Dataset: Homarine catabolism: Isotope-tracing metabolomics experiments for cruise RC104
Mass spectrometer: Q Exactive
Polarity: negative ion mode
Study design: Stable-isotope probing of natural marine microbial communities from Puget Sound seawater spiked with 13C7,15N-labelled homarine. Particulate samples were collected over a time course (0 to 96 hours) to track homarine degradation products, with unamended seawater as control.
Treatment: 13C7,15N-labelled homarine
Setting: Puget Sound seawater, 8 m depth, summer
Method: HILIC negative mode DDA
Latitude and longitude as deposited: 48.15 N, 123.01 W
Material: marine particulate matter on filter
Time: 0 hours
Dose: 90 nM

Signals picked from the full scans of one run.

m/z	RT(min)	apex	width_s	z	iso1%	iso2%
185.0825	7.46	1.5e4	10	-	-	-
139.0501	7.46	1.3e4	9	-	-	-
284.1330	7.48	2.0e4	33	-	-	-
212.0266	7.48	1.8e4	24	-	-	-
118.0397	7.50	7.4e4	14	-	-	-
111.0550	7.50	5.1e4	17	-	-	-
212.1313	7.50	4.6e4	44	-	-	-
146.0712	7.50	4.2e4	15	-	-	-
198.0779	7.50	2.7e4	13	-	-	-
116.9583	7.50	2.4e4	18	-	-	-
172.0618	7.50	2.3e4	12	-	-	-
135.0552	7.50	2.3e4	9	-	-	-
146.0348	7.50	2.2e4	31	-	-	-
119.0602	7.50	2.2e4	13	-	-	-
107.0367	7.50	2.1e4	13	-	-	-
187.0617	7.50	2.0e4	10	-	-	-
119.0238	7.50	2.0e4	14	-	-	-
116.0241	7.50	1.9e4	9	-	-	-
110.0234	7.50	1.6e4	21	-	-	-
173.0459	7.50	1.5e4	18	-	-	-
120.0190	7.50	1.5e4	13	-	-	-
95.0601	7.50	1.3e4	11	-	-	-
112.0391	7.50	1.2e4	34	-	-	-
61.9980	7.52	3.4e4	15	-	-	-
99.9245	7.52	2.5e4	117	-	-	-
124.0003	7.52	1.8e4	51	-	-	-
212.0180	7.55	4.7e4	18	-	-	-
159.0764	7.55	1.6e4	40	-	-	-
84.0190	7.55	1.3e4	13	-	-	-
148.0505	7.57	6.1e4	16	-	-	-
211.2789	7.57	5.7e4	8	-	-	-
96.0553	7.57	4.1e4	12	-	-	-
177.0773	7.57	2.5e4	13	-	-	-
212.0251	7.57	2.0e4	35	-	-	-
156.0556	7.57	1.9e4	12	-	-	-
162.0775	7.57	1.7e4	13	-	-	-
211.7861	7.57	1.6e4	8	-	-	-
107.0431	7.59	7.9e4	16	-	-	-
133.0508	7.59	7.1e4	13	-	-	-
134.0347	7.59	6.2e4	14	-	-	-
163.0615	7.59	5.5e4	13	-	-	-
122.0347	7.59	5.3e4	16	-	-	-
110.0347	7.59	5.2e4	17	-	-	-
138.0661	7.59	4.7e4	13	-	-	-
114.0184	7.59	2.9e4	15	-	-	-
108.0190	7.59	2.6e4	12	-	-	-
135.0664	7.59	2.0e4	24	-	-	-
87.0074	7.59	1.9e4	31	-	-	-
152.0454	7.59	1.6e4	12	-	-	-
167.9307	7.59	1.3e4	12	-	-	-
61.0039	7.61	2.3e4	26	-	-	-
138.0297	7.61	1.5e4	32	-	-	-
158.9553	7.61	1.5e4	98	-	-	-
135.0346	7.61	1.2e4	47	-	-	-
212.1333	7.63	2.3e4	8	-	-	-
61.0030	7.63	1.7e4	63	-	-	-
129.0545	7.63	1.5e4	17	-	-	-
212.0161	7.65	4.8e4	19	-	-	-
143.9145	7.65	2.9e4	67	-	-	-
103.9189	7.65	1.7e4	28	-	-	-
355.1871	7.65	1.4e4	46	-	-	-
238.9482	7.65	1.3e4	13	-	-	-
160.0604	7.67	3.1e4	13	-	-	-
141.0181	7.67	1.8e4	17	-	-	-
211.0664	7.67	1.5e4	14	-	-	-
112.9843	7.67	1.3e4	32	-	-	-
82.0479	7.70	1.4e4	32	-	-	-
127.0501	7.70	1.2e4	28	-	-	-
186.9649	7.72	1.4e4	9	-	-	-
68.0128	7.74	6.5e4	15	-	-	-
186.0776	7.74	5.1e4	7	-	-	-
138.0661	7.74	4.0e4	10	-	-	-
76.9867	7.74	3.8e4	16	-	-	-
66.0084	7.74	2.9e4	31	-	-	-
209.9682	7.74	2.7e4	12	-	-	-
108.0190	7.74	2.7e4	17	-	-	-
146.9722	7.74	2.2e4	20	-	-	-
165.0771	7.74	2.2e4	10	-	-	-
90.0084	7.74	2.1e4	6	-	-	-
161.0822	7.74	2.0e4	28	-	-	-
139.0153	7.74	1.9e4	16	-	-	-
94.0285	7.74	1.7e4	29	-	-	-
198.0780	7.74	1.6e4	15	-	-	-
157.0105	7.74	1.6e4	27	-	-	-
113.0231	7.74	1.5e4	23	-	-	-
96.9104	7.74	1.3e4	10	-	-	-
110.0234	7.74	1.2e4	11	-	-	-
105.0445	7.76	8.3e4	8	-	-	-
118.0397	7.76	7.4e4	6	-	-	-
148.0505	7.76	7.3e4	7	-	-	-
130.0398	7.76	7.2e4	6	-	-	-
133.0508	7.76	7.0e4	7	-	-	-
121.0507	7.76	6.9e4	6	-	-	-
134.0347	7.76	6.8e4	8	-	-	-
136.0504	7.76	6.5e4	7	-	-	-
171.0666	7.76	6.5e4	7	-	-	-
212.8740	7.76	5.8e4	21	-	-	-
211.2789	7.76	5.7e4	13	-	-	-
150.0662	7.76	5.6e4	8	-	-	-
157.0509	7.76	5.6e4	7	-	-	-
124.0504	7.76	5.6e4	8	-	-	-
122.0347	7.76	4.8e4	8	-	-	-
159.0666	7.76	4.6e4	7	-	-	-
76.9900	7.76	4.6e4	36	-	-	-
95.0237	7.76	4.1e4	9	-	-	-
147.0665	7.76	3.9e4	8	-	-	-
146.0712	7.76	3.8e4	9	-	-	-
61.0363	7.76	3.5e4	14	-	-	-
162.0662	7.76	3.2e4	8	-	-	-
175.0615	7.76	3.0e4	7	-	-	-
93.0081	7.76	2.9e4	10	-	-	-
134.0711	7.76	2.8e4	8	-	-	-
144.0555	7.76	2.7e4	7	-	-	-
177.0772	7.76	2.5e4	15	-	-	-
137.0345	7.76	2.2e4	18	-	-	-
164.9703	7.76	2.2e4	18	-	-	-
189.0773	7.76	2.1e4	14	-	-	-
149.0457	7.76	2.1e4	9	-	-	-
71.0125	7.76	2.0e4	25	-	-	-
135.0552	7.76	1.9e4	11	-	-	-
160.0506	7.76	1.9e4	7	-	-	-
248.9728	7.76	1.7e4	50	-	-	-
216.0883	7.76	1.5e4	15	-	-	-
122.9745	7.76	1.4e4	31	-	-	-
95.0601	7.76	1.2e4	6	-	-	-
204.9628	7.76	1.2e4	10	-	-	-
108.0554	7.79	3.3e4	8	-	-	-
79.9560	7.79	2.0e4	23	-	-	-
113.0343	7.79	1.8e4	52	-	-	-
102.9873	7.79	1.3e4	12	-	-	-
123.6797	7.79	1.2e4	73	-	-	-
170.9959	7.81	4.0e4	21	-	-	-
212.2362	7.81	3.4e4	13	-	-	-
106.9795	7.81	2.1e4	22	-	-	-
117.0545	7.81	1.4e4	30	-	-	-
212.3616	7.81	1.3e4	21	-	-	-
77.9683	7.81	1.2e4	18	-	-	-
123.6572	7.81	1.2e4	14	-	-	-
211.9113	7.84	4.3e4	13	-	-	-
129.0181	7.84	2.7e4	19	-	-	-
164.0343	7.84	2.6e4	38	-	-	-
150.0161	7.84	1.9e4	17	-	-	-
227.2010	7.84	1.8e4	56	-	-	-
125.9896	7.84	1.4e4	22	-	-	-
115.0056	7.84	1.2e4	40	-	-	-
117.0908	7.84	1.2e4	18	-	-	-
160.9532	7.85	2.0e4	28	-	-	-
129.0312	7.85	1.4e4	22	-	-	-
116.0340	7.85	1.3e4	15	-	-	-
88.0390	7.87	5.6e4	75	-	-	-
139.0153	7.87	4.5e4	7	-	-	-
94.9916	7.87	1.5e4	16	-	-	-
107.9328	7.87	1.3e4	34	-	-	-
144.0655	7.89	3.1e4	26	-	-	-
211.2793	7.91	5.3e4	9	-	-	-
131.0351	7.91	4.6e4	10	-	-	-
61.0360	7.91	3.9e4	17	-	-	-
258.0443	7.91	2.4e4	25	-	-	-
148.0427	7.93	2.6e4	13	-	-	-
292.1916	7.93	1.4e4	16	-	-	-
80.9638	7.95	7.6e4	126	-	-	-
139.0154	7.95	4.6e4	17	-	-	-
62.9841	7.95	1.3e4	21	-	-	-
109.0046	7.95	1.3e4	22	-	-	-
162.0411	7.98	2.2e4	19	-	-	-
121.0282	8.00	2.7e4	42	-	-	-
266.0892	8.00	1.9e4	17	-	-	-
125.8986	8.00	1.5e4	27	-	-	-
61.0168	8.05	7.8e4	4	-	-	-
134.0460	8.09	1.3e4	25	-	-	-
119.0337	8.11	1.3e4	12	-	-	-
222.9106	8.11	1.2e4	21	-	-	-
142.9620	8.13	2.2e4	43	-	-	-
134.8637	8.13	1.6e4	59	-	-	-
129.0546	8.13	1.3e4	16	-	-	-
112.9843	8.13	1.2e4	22	-	-	-
132.8667	8.15	3.0e4	51	-	-	-
267.0733	8.15	2.9e4	20	-	-	-
61.0092	8.15	1.4e4	36	-	-	-
228.9314	8.15	1.3e4	19	-	-	-
235.9531	8.18	2.3e4	31	-	-	-
182.9547	8.18	1.6e4	31	-	-	-
134.0348	8.20	8.2e4	7	-	-	-
123.0551	8.20	8.2e4	7	-	-	-
131.0351	8.20	7.4e4	10	-	-	-
121.0507	8.20	7.3e4	7	-	-	-
130.0398	8.20	7.1e4	8	-	-	-
107.0238	8.20	6.0e4	7	-	-	-
118.0398	8.20	5.9e4	7	-	-	-
133.0508	8.20	5.9e4	8	-	-	-
122.0347	8.20	5.9e4	10	-	-	-
157.0509	8.20	5.8e4	7	-	-	-
110.0347	8.20	5.7e4	7	-	-	-
95.0237	8.20	5.2e4	7	-	-	-
124.0504	8.20	5.0e4	16	-	-	-
163.0616	8.20	4.8e4	15	-	-	-
138.0661	8.20	4.7e4	8	-	-	-
156.9421	8.20	3.7e4	39	-	-	-
96.0554	8.20	3.6e4	7	-	-	-
146.0712	8.20	3.3e4	7	-	-	-
